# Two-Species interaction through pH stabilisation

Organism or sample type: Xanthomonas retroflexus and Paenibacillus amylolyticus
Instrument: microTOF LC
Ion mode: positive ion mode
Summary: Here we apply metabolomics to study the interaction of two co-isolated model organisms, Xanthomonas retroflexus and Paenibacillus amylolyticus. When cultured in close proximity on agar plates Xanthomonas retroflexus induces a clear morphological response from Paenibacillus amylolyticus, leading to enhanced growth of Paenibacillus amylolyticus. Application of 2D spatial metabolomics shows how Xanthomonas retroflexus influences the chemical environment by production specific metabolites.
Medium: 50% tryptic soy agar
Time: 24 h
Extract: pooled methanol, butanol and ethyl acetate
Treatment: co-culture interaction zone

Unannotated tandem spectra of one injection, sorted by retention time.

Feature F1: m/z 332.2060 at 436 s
LARGE (> 33 %): 286.222; 314.215
MEDIUM (8–33 %): 287.223; 315.218
SMALL (≤ 8 %): 229.149; 230.160; 244.174; 245.181; 258.159; 270.190; 271.197; 272.203; 276.164; 316.224

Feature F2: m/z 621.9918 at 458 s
LARGE (> 33 %): 393.974; 475.998; 477.988; 540.008
MEDIUM (8–33 %): 245.946; 269.945; 274.940; 289.948; 290.939; 291.946; 331.957; 351.967; 352.942; 373.978; 395.968; 413.980; 415.975; 455.988; 541.012; 558.020
SMALL (≤ 8 %): 329.960

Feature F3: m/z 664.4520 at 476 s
LARGE (> 33 %): 523.472
MEDIUM (8–33 %): 268.269; 299.259; 524.474
SMALL (≤ 8 %): 123.128; 207.215; 225.229; 349.184; 525.474

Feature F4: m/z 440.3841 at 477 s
LARGE (> 33 %): 283.268; 340.324
MEDIUM (8–33 %): 284.270; 300.296; 341.328
SMALL (≤ 8 %): 102.101; 301.297; 342.335; 384.351

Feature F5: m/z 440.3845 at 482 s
LARGE (> 33 %): 283.267; 340.324
MEDIUM (8–33 %): 284.270; 300.292; 341.328
SMALL (≤ 8 %): 102.100; 285.274; 301.300; 342.331

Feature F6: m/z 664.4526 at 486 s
LARGE (> 33 %): 523.470; 524.475
MEDIUM (8–33 %): 268.267; 299.259
SMALL (≤ 8 %): 95.094; 123.128; 225.232; 525.478

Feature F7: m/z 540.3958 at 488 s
LARGE (> 33 %): 283.268; 340.326
MEDIUM (8–33 %): 341.330
SMALL (≤ 8 %): 102.101; 123.126; 284.276; 300.297; 366.341

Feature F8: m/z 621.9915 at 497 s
LARGE (> 33 %): 393.970; 477.987; 540.007; 558.018
MEDIUM (8–33 %): 245.941; 267.946; 269.943; 274.936; 289.949; 331.960; 332.945; 351.964; 413.975; 415.974; 455.986; 475.999; 541.010

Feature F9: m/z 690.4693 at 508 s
LARGE (> 33 %): 549.486; 550.489
MEDIUM (8–33 %): 523.466; 551.496
SMALL (≤ 8 %): 237.226; 280.265; 547.473

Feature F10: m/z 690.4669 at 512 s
LARGE (> 33 %): 549.487; 550.488
MEDIUM (8–33 %): 209.122; 237.119; 237.228; 251.242; 280.268
SMALL (≤ 8 %): 275.162; 523.476; 551.502

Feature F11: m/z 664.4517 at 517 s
LARGE (> 33 %): 523.472
MEDIUM (8–33 %): 268.269; 299.263; 524.479
SMALL (≤ 8 %): 95.096; 109.111; 123.125; 207.214; 225.230; 525.479

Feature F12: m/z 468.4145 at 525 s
LARGE (> 33 %): 311.299; 368.356
MEDIUM (8–33 %): 312.302; 328.325; 369.359
SMALL (≤ 8 %): 102.101; 329.325; 370.364; 412.377

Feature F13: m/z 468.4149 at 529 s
LARGE (> 33 %): 311.298; 368.355
MEDIUM (8–33 %): 312.301; 328.325; 369.356
SMALL (≤ 8 %): 102.101; 329.325; 370.360

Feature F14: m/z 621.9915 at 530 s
LARGE (> 33 %): 477.991; 540.009
MEDIUM (8–33 %): 269.944; 274.939; 289.954; 290.932; 311.956; 331.961; 351.965; 373.968; 393.978; 413.979; 415.979; 455.991; 476.001; 541.009; 558.021

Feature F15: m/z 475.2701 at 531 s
LARGE (> 33 %): 251.053; 307.115; 363.176
MEDIUM (8–33 %): 252.055; 308.118; 364.181

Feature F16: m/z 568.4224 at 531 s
LARGE (> 33 %): 368.355
MEDIUM (8–33 %): 311.297; 369.359
SMALL (≤ 8 %): 102.101; 123.126; 312.300; 328.324; 370.360; 394.372

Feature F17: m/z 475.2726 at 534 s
LARGE (> 33 %): 251.053; 307.114; 363.177
MEDIUM (8–33 %): 252.056; 308.118; 364.179

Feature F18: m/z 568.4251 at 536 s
LARGE (> 33 %): 368.356
MEDIUM (8–33 %): 311.298; 369.357
SMALL (≤ 8 %): 102.100; 123.126; 312.301; 328.325; 370.360; 394.370

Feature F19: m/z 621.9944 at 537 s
LARGE (> 33 %): 393.977; 477.988; 540.004; 558.015
MEDIUM (8–33 %): 269.945; 287.957; 289.946; 290.934; 331.956; 351.965; 353.960; 413.981; 415.976; 455.991; 475.996; 541.003

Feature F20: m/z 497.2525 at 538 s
LARGE (> 33 %): 441.215
MEDIUM (8–33 %): 442.222

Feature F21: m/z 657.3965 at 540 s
LARGE (> 33 %): 259.175; 267.128; 323.188
MEDIUM (8–33 %): 163.119; 219.181; 260.178; 268.131; 324.191; 415.176; 471.237; 527.300
SMALL (≤ 8 %): 107.059; 149.068; 161.089; 203.115; 220.184; 325.193; 379.251; 416.180; 433.187; 472.240; 528.302

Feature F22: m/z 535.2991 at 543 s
LARGE (> 33 %): 307.113; 363.175
MEDIUM (8–33 %): 251.052; 364.178; 419.237; 497.279
SMALL (≤ 8 %): 119.093; 252.054; 308.113; 365.184; 420.245; 441.217

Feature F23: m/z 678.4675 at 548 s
LARGE (> 33 %): 535.474; 537.489
MEDIUM (8–33 %): 268.269; 299.264; 536.481; 538.492
SMALL (≤ 8 %): 95.094; 109.111; 123.126; 207.214; 237.229; 239.241; 280.267; 282.285; 313.278; 509.459; 539.504

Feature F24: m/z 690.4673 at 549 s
LARGE (> 33 %): 549.487; 550.491
MEDIUM (8–33 %): 551.500
SMALL (≤ 8 %): 237.223; 239.244; 251.240; 268.267; 280.269; 299.263; 311.261; 523.477

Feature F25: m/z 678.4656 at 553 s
LARGE (> 33 %): 535.472; 537.487; 538.492
MEDIUM (8–33 %): 268.267; 299.263; 536.471; 539.501
SMALL (≤ 8 %): 109.111; 237.231; 239.245; 282.284; 300.264; 311.259; 313.282; 509.454

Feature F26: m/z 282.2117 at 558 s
LARGE (> 33 %): 134.105
MEDIUM (8–33 %): 135.107; 210.134; 211.141
SMALL (≤ 8 %): 106.075; 212.145; 224.150

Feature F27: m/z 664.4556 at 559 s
LARGE (> 33 %): 523.471
MEDIUM (8–33 %): 268.269; 299.262; 524.474
SMALL (≤ 8 %): 95.095; 109.109; 123.125; 207.217; 225.227; 269.271; 300.260; 525.478

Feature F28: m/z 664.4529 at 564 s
LARGE (> 33 %): 523.473
MEDIUM (8–33 %): 268.269; 299.263; 524.476
SMALL (≤ 8 %): 95.096; 109.111; 137.140; 207.215; 225.225; 300.265; 525.479

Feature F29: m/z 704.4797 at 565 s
LARGE (> 33 %): 563.504; 564.505
MEDIUM (8–33 %): 521.456; 535.471; 561.491
SMALL (≤ 8 %): 109.112; 184.079; 265.259; 299.261; 311.267; 339.293; 523.472; 565.504

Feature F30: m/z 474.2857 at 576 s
LARGE (> 33 %): 306.130; 362.190
MEDIUM (8–33 %): 250.069; 307.131; 363.193
SMALL (≤ 8 %): 251.067; 418.251; 419.251
